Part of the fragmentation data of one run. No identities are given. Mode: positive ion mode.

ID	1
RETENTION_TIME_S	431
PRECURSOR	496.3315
95.085(2) 119.086(3) 184.076(3) 244.089(3) 283.265(41) 284.268(11) 297.280(100) 298.285(25)
299.284(3) 416.371(3) 496.331(14)

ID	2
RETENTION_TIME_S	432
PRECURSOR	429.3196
309.281(15) 429.320(100)

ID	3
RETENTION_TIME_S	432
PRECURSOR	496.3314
85.102(5) 184.073(8) 283.264(100) 284.267(26) 285.272(4) 297.280(61) 298.281(19) 416.375(4)
496.330(15)

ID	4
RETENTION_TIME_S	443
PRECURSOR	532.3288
102.092(11) 121.102(2) 222.041(2) 311.296(100) 312.299(21) 313.309(4) 331.215(4) 408.345(7)
409.347(2) 532.332(34)

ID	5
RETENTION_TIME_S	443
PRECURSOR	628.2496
184.074(6) 274.025(2) 311.296(100) 312.299(23) 341.238(7) 359.249(13) 360.254(4) 424.311(8)
425.311(3) 504.270(50) 505.274(10) 506.269(4) 522.279(12) 523.284(2) 532.329(21) 533.325(4)
625.031(3) 628.250(10)

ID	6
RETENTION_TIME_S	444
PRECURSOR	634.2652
142.939(4) 184.074(8) 204.030(15) 205.038(1) 311.296(100) 312.240(1) 312.300(28) 313.302(4)
368.354(14) 369.359(5) 510.285(35) 511.285(9) 512.293(3) 634.267(44)

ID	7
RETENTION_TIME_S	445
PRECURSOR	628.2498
185.078(3) 311.242(3) 311.296(100) 312.299(21) 341.233(8) 359.251(15) 360.248(5) 368.349(3)
424.313(12) 504.266(50) 505.271(16) 506.270(4) 522.279(17) 523.284(4) 532.334(22) 533.328(6)
625.038(11) 628.251(14)

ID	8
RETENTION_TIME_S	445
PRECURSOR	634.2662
142.940(7) 184.075(12) 204.032(16) 311.200(2) 311.296(100) 312.300(24) 313.305(4) 368.355(14)
369.362(5) 508.252(2) 510.219(3) 510.284(42) 511.288(10) 512.284(4) 634.270(40)

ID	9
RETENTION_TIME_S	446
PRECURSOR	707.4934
89.060(1) 184.074(14) 311.295(10) 504.268(4) 522.272(1) 628.250(3) 629.254(1) 646.258(2)
707.492(100)

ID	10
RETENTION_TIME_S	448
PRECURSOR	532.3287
102.092(10) 142.085(2) 146.972(1) 222.042(2) 311.296(100) 312.299(22) 313.302(3) 408.346(7)
409.349(2) 532.329(31)

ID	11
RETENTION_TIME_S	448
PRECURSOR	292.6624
85.099(5) 102.091(11) 109.992(10) 128.003(14) 144.032(7) 146.011(11) 146.050(14) 156.035(19)
158.050(23) 160.085(5) 162.043(8) 164.023(6) 164.061(21) 174.045(46) 176.060(100) 182.069(5)
192.056(47) 194.072(57)

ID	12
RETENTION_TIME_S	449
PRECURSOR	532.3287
102.092(11) 142.085(1) 146.972(1) 222.041(1) 311.296(100) 312.299(22) 313.302(2) 408.346(6)
409.351(2) 532.329(27)

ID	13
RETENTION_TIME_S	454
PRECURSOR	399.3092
175.017(1) 184.078(1) 283.262(2) 297.281(4) 311.296(7) 312.300(1) 317.179(1) 335.189(1)
399.308(100)

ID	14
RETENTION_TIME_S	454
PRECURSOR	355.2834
217.078(5) 235.087(4) 303.189(5) 317.183(9) 335.192(14) 355.283(100)

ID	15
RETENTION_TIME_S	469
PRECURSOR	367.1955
97.968(4) 105.002(5) 119.087(2) 123.013(3) 141.026(2) 151.045(2) 169.056(3) 197.053(3)
211.056(2) 215.062(5) 227.061(5) 249.083(2) 255.093(4) 277.113(5) 367.196(100)

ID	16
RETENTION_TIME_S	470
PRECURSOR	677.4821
125.001(1) 149.025(1) 184.075(100) 185.076(4) 313.273(1) 331.221(2) 350.257(3) 353.262(1)
367.194(2) 369.229(3) 677.482(69)

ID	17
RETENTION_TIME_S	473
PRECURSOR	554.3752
184.074(6) 340.324(4) 349.208(10) 554.373(100)

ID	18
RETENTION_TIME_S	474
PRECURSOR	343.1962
123.013(2) 129.994(3) 141.024(2) 148.005(2) 166.016(2) 171.037(2) 183.033(4) 183.069(2)
189.043(4) 193.053(4) 201.045(3) 202.052(3) 211.066(2) 229.075(3) 241.076(3) 250.090(2)
263.096(3) 343.196(100)

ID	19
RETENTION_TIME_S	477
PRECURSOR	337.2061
174.992(6) 189.006(7) 191.005(6) 319.195(19) 335.164(6) 337.207(100)

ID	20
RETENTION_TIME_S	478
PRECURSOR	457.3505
325.212(3) 331.211(3) 337.207(17) 457.350(100)

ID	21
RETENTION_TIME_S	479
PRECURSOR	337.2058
167.000(6) 174.993(5) 185.048(5) 189.005(10) 222.078(5) 319.197(21) 335.169(7) 337.206(100)

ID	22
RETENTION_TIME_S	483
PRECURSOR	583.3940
337.202(3) 389.253(2) 478.333(2) 519.259(1) 581.357(1) 583.394(100)

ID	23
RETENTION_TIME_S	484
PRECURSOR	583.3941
184.075(1) 322.231(2) 337.207(4) 447.284(2) 519.262(3) 580.388(1) 580.889(1) 583.395(100)

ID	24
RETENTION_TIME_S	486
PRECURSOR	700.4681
184.073(12) 311.298(11) 312.300(5) 517.387(4) 641.379(3) 698.663(2) 700.468(100)

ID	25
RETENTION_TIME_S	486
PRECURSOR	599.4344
184.075(4) 319.196(18) 320.202(4) 337.207(100) 338.208(17) 355.217(13) 567.286(8) 596.724(5)
597.055(12)

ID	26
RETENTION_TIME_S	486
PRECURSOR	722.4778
184.074(100) 185.078(7) 720.483(10) 722.481(52)

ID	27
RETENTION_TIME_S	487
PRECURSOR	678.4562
175.135(3) 184.075(54) 185.077(3) 495.396(3) 535.395(3) 676.400(3) 678.457(100)

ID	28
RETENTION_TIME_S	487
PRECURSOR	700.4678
146.983(4) 184.074(22) 311.295(11) 517.389(4) 641.376(4) 700.468(100)

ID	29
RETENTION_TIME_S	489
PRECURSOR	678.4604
184.075(65) 185.078(3) 311.296(4) 495.408(5) 678.457(100)

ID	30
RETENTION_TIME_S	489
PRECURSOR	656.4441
184.074(3) 519.257(8) 656.443(100)

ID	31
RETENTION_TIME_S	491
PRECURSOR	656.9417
184.076(11) 519.257(9) 653.410(4) 656.942(100)

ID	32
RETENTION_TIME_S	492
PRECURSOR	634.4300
117.094(4) 184.074(7) 375.240(4) 567.282(4) 634.429(100)

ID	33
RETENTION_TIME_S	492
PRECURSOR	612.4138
244.903(6) 567.281(5) 609.365(6) 610.368(6) 612.415(100)

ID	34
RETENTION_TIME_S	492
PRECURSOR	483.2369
142.939(58) 160.952(6) 483.238(100)

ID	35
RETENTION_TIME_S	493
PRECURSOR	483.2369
142.939(89) 144.933(4) 160.953(8) 329.246(6) 481.262(4) 483.235(100)

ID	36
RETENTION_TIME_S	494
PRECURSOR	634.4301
184.075(6) 519.261(4) 567.272(13) 631.072(4) 631.441(18) 632.440(9) 634.428(100)

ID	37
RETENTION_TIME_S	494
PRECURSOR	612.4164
184.075(2) 244.902(2) 483.238(2) 612.416(100)

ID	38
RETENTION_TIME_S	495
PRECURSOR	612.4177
184.076(2) 244.900(1) 505.331(1) 563.370(1) 609.404(1) 609.899(1) 612.416(100)

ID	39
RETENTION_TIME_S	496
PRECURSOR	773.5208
184.074(100) 185.072(5) 770.596(4) 773.516(92)

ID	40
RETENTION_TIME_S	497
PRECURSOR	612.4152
175.131(1) 184.077(1) 389.247(2) 557.171(1) 567.291(1) 609.382(2) 612.416(100)

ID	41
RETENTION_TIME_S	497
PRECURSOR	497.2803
184.075(4) 311.298(4) 441.216(26) 442.226(7) 497.279(100)

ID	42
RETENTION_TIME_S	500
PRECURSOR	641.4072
184.069(1) 301.209(1) 311.301(1) 390.859(1) 560.361(1) 639.392(18) 641.407(100)

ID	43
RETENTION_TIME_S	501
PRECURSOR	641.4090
146.980(1) 560.353(1) 638.394(2) 639.317(1) 639.391(14) 641.408(100)

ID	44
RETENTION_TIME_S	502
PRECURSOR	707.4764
86.099(4) 184.074(58) 311.296(4) 523.443(3) 705.378(8) 705.446(4) 707.473(100)

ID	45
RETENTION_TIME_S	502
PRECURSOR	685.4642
184.077(9) 297.281(5) 311.297(10) 426.312(3) 682.639(9) 683.645(5) 685.463(100)

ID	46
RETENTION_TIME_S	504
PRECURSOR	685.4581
184.076(6) 283.265(3) 297.286(8) 298.277(5) 311.298(21) 312.298(4) 398.364(3) 650.453(3)
682.630(9) 683.449(4) 683.631(10) 685.461(100)

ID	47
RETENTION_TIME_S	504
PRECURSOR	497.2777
158.965(5) 226.950(6) 441.216(27) 442.225(7) 497.280(100)

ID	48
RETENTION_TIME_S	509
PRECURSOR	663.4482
184.074(10) 663.450(100)

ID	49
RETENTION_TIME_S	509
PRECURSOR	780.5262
146.984(6) 184.073(29) 244.167(2) 447.290(2) 722.551(3) 778.497(2) 780.522(100)

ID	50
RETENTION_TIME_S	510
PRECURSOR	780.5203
146.983(5) 184.074(34) 185.075(3) 208.000(3) 377.216(3) 598.547(4) 599.504(4) 777.496(3)
780.524(100)

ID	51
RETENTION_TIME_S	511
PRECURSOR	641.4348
157.104(1) 175.132(1) 283.267(3) 447.291(1) 560.361(1) 620.730(1) 621.077(1) 621.418(1)
638.478(1) 639.390(5) 639.505(1) 641.433(100)

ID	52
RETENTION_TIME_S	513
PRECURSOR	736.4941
184.075(26) 602.430(2) 736.493(100)

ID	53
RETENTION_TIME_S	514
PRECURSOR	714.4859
184.074(14) 280.193(3) 714.481(100)

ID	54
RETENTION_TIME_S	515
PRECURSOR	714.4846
184.074(15) 311.301(2) 714.482(100)

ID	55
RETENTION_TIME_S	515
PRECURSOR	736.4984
184.074(43) 734.507(3) 736.496(100)

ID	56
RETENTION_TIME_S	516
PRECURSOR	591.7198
184.072(12) 478.330(5) 589.409(5) 591.716(100)

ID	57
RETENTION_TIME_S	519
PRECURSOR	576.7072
184.073(16) 573.435(66) 574.434(17) 576.711(100)

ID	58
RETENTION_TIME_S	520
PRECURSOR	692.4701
184.071(4) 311.295(26) 692.466(100)

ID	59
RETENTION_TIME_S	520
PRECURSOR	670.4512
117.090(3) 184.075(2) 280.191(2) 668.436(2) 670.455(100)

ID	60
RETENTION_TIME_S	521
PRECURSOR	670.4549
117.090(1) 184.075(2) 265.960(1) 280.188(1) 311.291(1) 447.291(1) 452.249(1) 563.382(1)
670.456(100)

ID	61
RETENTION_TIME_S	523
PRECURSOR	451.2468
198.966(13) 300.881(5) 451.246(100)

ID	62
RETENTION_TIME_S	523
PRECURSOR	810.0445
86.097(2) 125.001(1) 146.982(6) 184.074(100) 185.077(4) 207.999(5) 341.308(1) 605.548(3)
606.556(1) 627.461(3) 627.534(5) 628.452(2) 628.533(3) 751.450(3) 751.522(4) 752.523(1)
810.045(10)

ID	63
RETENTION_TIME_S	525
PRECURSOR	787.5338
86.097(1) 125.000(2) 146.982(1) 184.074(100) 185.077(5) 186.080(1) 603.534(1) 605.548(4)
606.552(2) 784.582(1) 787.529(16)

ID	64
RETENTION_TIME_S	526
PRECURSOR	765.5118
146.980(5) 158.967(2) 184.074(97) 185.077(9) 226.951(3) 288.917(2) 577.515(7) 578.536(2)
709.507(7) 710.521(3) 762.594(7) 763.543(3) 763.605(4) 765.514(100)

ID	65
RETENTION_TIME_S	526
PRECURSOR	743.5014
184.073(100) 559.488(4) 682.481(5) 683.483(4) 684.502(3) 739.976(2) 740.482(3) 741.480(2)
741.539(3) 743.503(99)

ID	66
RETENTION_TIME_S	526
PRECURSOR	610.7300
610.732(100) 610.986(4) 611.065(77)

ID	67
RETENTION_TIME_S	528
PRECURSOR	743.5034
124.998(3) 184.073(63) 185.079(2) 226.956(2) 558.488(2) 682.469(2) 683.496(2) 739.987(2)
740.481(2) 743.502(100)

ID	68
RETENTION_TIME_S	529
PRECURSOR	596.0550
104.106(11) 184.074(25) 594.445(12) 596.057(100)

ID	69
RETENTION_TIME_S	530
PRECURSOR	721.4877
184.074(76) 185.078(7) 718.469(9) 718.798(5) 721.489(100)

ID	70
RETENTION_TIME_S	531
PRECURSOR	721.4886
184.074(41) 185.075(4) 447.294(2) 718.460(3) 718.798(2) 719.467(2) 721.488(100)

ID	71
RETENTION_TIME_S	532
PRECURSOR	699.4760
184.074(8) 226.951(13) 280.192(3) 288.917(3) 311.293(69) 312.297(19) 450.817(3) 674.434(8)
674.778(4) 696.650(14) 697.651(8) 699.474(100)

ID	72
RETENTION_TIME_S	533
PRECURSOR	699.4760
184.073(6) 186.128(1) 226.949(3) 280.182(1) 311.294(30) 312.297(6) 313.298(2) 389.250(2)
674.443(3) 674.775(2) 696.647(9) 697.654(9) 699.475(100)

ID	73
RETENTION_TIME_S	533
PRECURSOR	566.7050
158.964(37) 226.951(41) 566.703(100)

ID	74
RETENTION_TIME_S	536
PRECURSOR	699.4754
117.090(1) 175.134(1) 184.073(2) 226.954(2) 283.266(1) 311.294(49) 312.297(9) 313.301(1)
331.209(1) 389.252(1) 447.289(1) 563.379(1) 674.105(1) 674.426(1) 679.461(1) 696.649(8)
697.653(5) 699.475(100)

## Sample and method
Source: Mus musculus
Mass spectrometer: impact
Study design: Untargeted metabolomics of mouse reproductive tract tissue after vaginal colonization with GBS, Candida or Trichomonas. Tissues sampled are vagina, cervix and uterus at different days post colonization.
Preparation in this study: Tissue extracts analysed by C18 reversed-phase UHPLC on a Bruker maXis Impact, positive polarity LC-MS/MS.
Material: vagina
Method: C18 RP-UHPLC positive maXis Impact
Treatment: Trichomonas colonization
Tags: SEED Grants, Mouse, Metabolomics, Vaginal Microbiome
